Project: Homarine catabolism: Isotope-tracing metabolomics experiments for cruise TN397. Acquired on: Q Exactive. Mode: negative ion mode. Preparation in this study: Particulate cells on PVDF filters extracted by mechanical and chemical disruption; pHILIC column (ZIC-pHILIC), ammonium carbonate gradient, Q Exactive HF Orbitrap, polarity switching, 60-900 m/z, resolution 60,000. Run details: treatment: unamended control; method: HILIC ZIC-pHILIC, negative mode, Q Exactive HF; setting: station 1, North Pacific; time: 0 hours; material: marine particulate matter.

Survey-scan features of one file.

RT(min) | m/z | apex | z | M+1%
14.80 | 97.0086 | 1.7e6 | - | -
14.83 | 62.9961 | 6.9e6 | - | -
14.83 | 61.0005 | 1.0e6 | - | -
14.84 | 216.8965 | 8.8e5 | - | -
14.86 | 97.0100 | 7.2e5 | - | -
14.88 | 61.9952 | 9.4e6 | - | -
14.89 | 76.9868 | 3.4e6 | - | -
14.89 | 92.0243 | 2.4e6 | - | -
14.89 | 145.0511 | 1.7e6 | - | -
14.89 | 66.0085 | 1.7e6 | - | -
14.89 | 81.0446 | 1.4e6 | - | -
14.89 | 148.0507 | 1.4e6 | - | -
14.89 | 136.0506 | 1.4e6 | - | -
14.89 | 134.0350 | 1.1e6 | - | -
14.89 | 163.0617 | 9.9e5 | - | -
14.89 | 93.0083 | 9.3e5 | - | -
14.89 | 157.0510 | 8.9e5 | - | -
14.89 | 150.0664 | 8.6e5 | - | -
14.89 | 65.9974 | 7.9e5 | - | -
14.89 | 118.0400 | 7.6e5 | - | -
14.89 | 61.0011 | 7.5e5 | - | -
14.89 | 97.0396 | 7.3e5 | - | -
14.89 | 147.0667 | 6.2e5 | - | -
14.89 | 138.0663 | 5.9e5 | - | -
14.89 | 175.0618 | 5.3e5 | - | -
14.92 | 90.0087 | 8.8e5 | - | -
14.92 | 107.0240 | 8.8e5 | - | -
14.92 | 133.0510 | 6.8e5 | - | -
14.92 | 159.0668 | 5.2e5 | - | -
14.94 | 86.0236 | 8.2e5 | - | -
14.99 | 152.9167 | 5.9e5 | - | -
15.00 | 136.9391 | 1.3e6 | 1 | 19
15.02 | 61.9871 | 1.9e6 | - | -
15.05 | 61.0174 | 8.7e5 | - | -
15.10 | 132.0557 | 2.0e6 | 1 | 8
15.10 | 88.9869 | 1.0e6 | - | -
15.11 | 171.0669 | 5.6e5 | - | -
15.15 | 76.9868 | 2.0e6 | - | -
15.16 | 136.9391 | 6.4e5 | - | -
15.18 | 80.9640 | 8.3e5 | - | -
15.18 | 61.0010 | 5.7e5 | - | -
15.21 | 88.9869 | 2.2e6 | 1 | 2
15.35 | 76.9868 | 1.5e6 | - | -
15.37 | 106.0399 | 1.0e7 | 1 | 5
15.37 | 107.0352 | 2.4e6 | - | -
15.37 | 132.0557 | 1.5e6 | - | -
15.37 | 136.0507 | 8.5e5 | - | -
15.37 | 120.0557 | 7.1e5 | - | -
15.37 | 131.0353 | 6.7e5 | - | -
15.37 | 107.0240 | 5.4e5 | - | -
15.38 | 90.0086 | 5.7e5 | - | -
15.41 | 145.0511 | 1.1e6 | - | -
15.41 | 163.0617 | 6.5e5 | - | -
15.41 | 123.0553 | 5.2e5 | - | -
15.44 | 132.0557 | 1.5e6 | - | -
15.44 | 105.0447 | 7.4e5 | - | -
15.44 | 130.0400 | 5.8e5 | - | -
15.44 | 121.0509 | 5.5e5 | - | -
15.44 | 118.0400 | 5.3e5 | - | -
15.44 | 93.0083 | 5.2e5 | - | -
15.48 | 74.9926 | 1.1e6 | - | -
15.51 | 83.0239 | 2.8e6 | - | -
15.51 | 76.9868 | 1.3e6 | - | -
15.51 | 66.0085 | 7.9e5 | - | -
15.57 | 61.0167 | 5.2e5 | - | -
15.83 | 96.9686 | 3.2e6 | - | -
15.83 | 98.9657 | 1.3e6 | - | -
15.87 | 61.0165 | 6.4e5 | - | -
15.97 | 98.9657 | 1.2e6 | - | -
15.97 | 91.0290 | 1.2e6 | - | -
15.97 | 132.0557 | 7.3e5 | - | -
15.99 | 116.9275 | 5.8e5 | - | -
16.12 | 132.0557 | 8.4e5 | - | -
16.24 | 80.9640 | 9.3e5 | - | -
16.27 | 61.9871 | 1.5e6 | - | -
16.51 | 96.9589 | 6.6e6 | - | -
16.51 | 91.0290 | 1.3e6 | - | -
16.51 | 132.0557 | 1.0e6 | - | -
16.60 | 61.0166 | 6.3e5 | - | -
16.69 | 116.9275 | 7.6e5 | - | -
16.71 | 61.0006 | 5.1e5 | - | -
16.75 | 61.9871 | 1.6e6 | - | -
16.77 | 96.9589 | 4.2e6 | - | -
16.79 | 132.0557 | 8.8e5 | - | -
16.82 | 61.0167 | 6.2e5 | - | -
16.93 | 61.9871 | 1.5e6 | - | -
16.96 | 116.9274 | 8.3e5 | - | -
17.10 | 116.9275 | 1.4e6 | - | -
17.20 | 132.0557 | 9.2e5 | - | -
17.30 | 96.9590 | 9.6e5 | - | -
17.51 | 61.0166 | 6.4e5 | - | -
17.60 | 80.9640 | 7.8e5 | - | -
17.65 | 96.9590 | 8.6e5 | - | -
17.69 | 61.0174 | 5.6e5 | - | -
17.77 | 132.0557 | 8.5e5 | - | -
17.77 | 61.0166 | 6.9e5 | - | -
18.02 | 80.9640 | 1.2e6 | - | -
18.10 | 132.0557 | 1.1e6 | - | -
18.20 | 61.9871 | 1.6e6 | - | -
18.20 | 61.0167 | 8.0e5 | - | -
18.22 | 61.9959 | 6.5e5 | - | -
18.24 | 105.0447 | 5.5e5 | - | -
18.24 | 61.0173 | 5.1e5 | - | -
18.31 | 92.0242 | 1.0e6 | - | -
18.31 | 122.0349 | 7.6e5 | 1 | 6
18.31 | 90.0086 | 6.0e5 | - | -
18.31 | 121.0509 | 5.7e5 | - | -
18.37 | 81.0446 | 6.0e5 | - | -
18.44 | 107.0352 | 2.4e6 | 1 | 5
18.44 | 91.0290 | 1.6e6 | - | -
18.44 | 132.0557 | 1.3e6 | - | -
18.44 | 92.0243 | 1.1e6 | - | -
18.44 | 76.9868 | 8.4e5 | - | -
18.44 | 130.0400 | 5.4e5 | - | -
18.45 | 105.0447 | 6.4e5 | - | -
18.56 | 132.0557 | 9.7e5 | - | -
18.61 | 61.0166 | 6.5e5 | - | -
18.64 | 122.0349 | 6.6e5 | - | -
18.66 | 96.9590 | 2.1e6 | - | -
18.86 | 238.8916 | 1.4e6 | - | -
18.87 | 118.9411 | 6.5e5 | - | -
18.89 | 61.9871 | 1.4e6 | - | -
19.09 | 91.0290 | 1.2e6 | - | -
19.14 | 96.9589 | 6.9e5 | - | -
19.19 | 96.9589 | 4.9e6 | - | -
19.20 | 122.0349 | 5.3e5 | - | -
19.24 | 91.0290 | 1.4e6 | - | -
19.27 | 98.9657 | 7.8e5 | - | -
19.28 | 61.0166 | 6.4e5 | - | -
19.39 | 80.9640 | 9.2e5 | - | -
19.39 | 122.0349 | 5.8e5 | - | -
19.58 | 145.0511 | 8.5e5 | - | -
19.58 | 122.0349 | 7.2e5 | - | -
19.58 | 131.0354 | 5.7e5 | - | -
19.59 | 92.0242 | 1.1e6 | - | -
19.59 | 132.0557 | 1.0e6 | 1 | 9
19.59 | 76.9868 | 9.4e5 | - | -
19.59 | 136.0507 | 7.9e5 | - | -
19.59 | 81.0446 | 6.1e5 | - | -
19.59 | 130.0400 | 5.3e5 | - | -
19.66 | 61.9871 | 1.3e6 | - | -
19.81 | 81.0446 | 5.4e5 | - | -
19.84 | 74.9926 | 1.5e6 | - | -
19.89 | 82.0286 | 8.2e5 | - | -
19.92 | 61.0174 | 5.5e5 | - | -
19.98 | 98.9657 | 5.7e5 | - | -
20.00 | 122.0349 | 6.8e5 | - | -
20.05 | 61.9871 | 1.2e6 | - | -
20.15 | 61.9871 | 1.4e6 | - | -
20.15 | 96.9590 | 9.1e5 | - | -
20.19 | 61.0166 | 7.8e5 | - | -
20.23 | 61.9871 | 1.4e6 | - | -
20.25 | 76.9868 | 5.9e5 | - | -
20.42 | 132.0557 | 1.0e6 | - | -
20.42 | 92.0243 | 9.9e5 | - | -
20.51 | 76.9868 | 5.5e5 | - | -
20.53 | 122.0349 | 7.6e5 | - | -
20.61 | 96.9590 | 3.3e6 | - | -
20.61 | 61.9871 | 1.3e6 | - | -
20.73 | 61.0165 | 5.4e5 | - | -
21.03 | 96.9590 | 9.7e5 | - | -
21.12 | 61.9871 | 1.2e6 | - | -
21.17 | 61.0165 | 6.4e5 | - | -
21.21 | 132.0557 | 9.6e5 | - | -
21.21 | 122.0349 | 7.2e5 | - | -
21.21 | 82.0286 | 7.1e5 | - | -
21.21 | 76.9868 | 6.4e5 | - | -
21.21 | 95.0239 | 5.7e5 | - | -
21.45 | 61.0167 | 5.5e5 | - | -
21.56 | 80.9640 | 8.5e5 | - | -
21.65 | 132.0557 | 9.7e5 | - | -
21.65 | 122.0349 | 7.5e5 | - | -
21.66 | 61.0165 | 5.8e5 | - | -
21.71 | 61.9871 | 1.2e6 | - | -
21.71 | 61.0006 | 5.9e5 | - | -
21.82 | 61.0166 | 6.7e5 | - | -
21.83 | 96.9686 | 1.5e6 | - | -
21.85 | 80.9640 | 7.7e5 | - | -
21.98 | 61.9871 | 1.2e6 | - | -
22.19 | 96.9590 | 7.7e5 | - | -
22.19 | 132.0557 | 7.1e5 | - | -
22.21 | 61.9871 | 1.1e6 | - | -
22.21 | 80.9640 | 1.1e6 | - | -
22.32 | 132.0557 | 9.0e5 | - | -
22.32 | 76.9868 | 5.5e5 | - | -
22.33 | 65.0133 | 1.5e6 | - | -
22.33 | 61.9871 | 1.1e6 | - | -
22.33 | 81.0446 | 5.7e5 | - | -
22.44 | 61.0166 | 7.7e5 | - | -
22.49 | 61.9871 | 1.1e6 | - | -
22.54 | 90.0086 | 5.6e5 | - | -
22.55 | 132.0557 | 9.9e5 | - | -
22.55 | 105.0447 | 5.5e5 | - | -
22.58 | 68.0129 | 1.3e6 | - | -
22.72 | 107.0240 | 5.4e5 | - | -
22.79 | 136.0506 | 8.4e5 | - | -
22.86 | 95.0239 | 6.2e5 | - | -
22.94 | 61.9871 | 9.9e5 | - | -
22.96 | 96.9590 | 6.0e5 | - | -
22.96 | 107.0240 | 5.6e5 | - | -
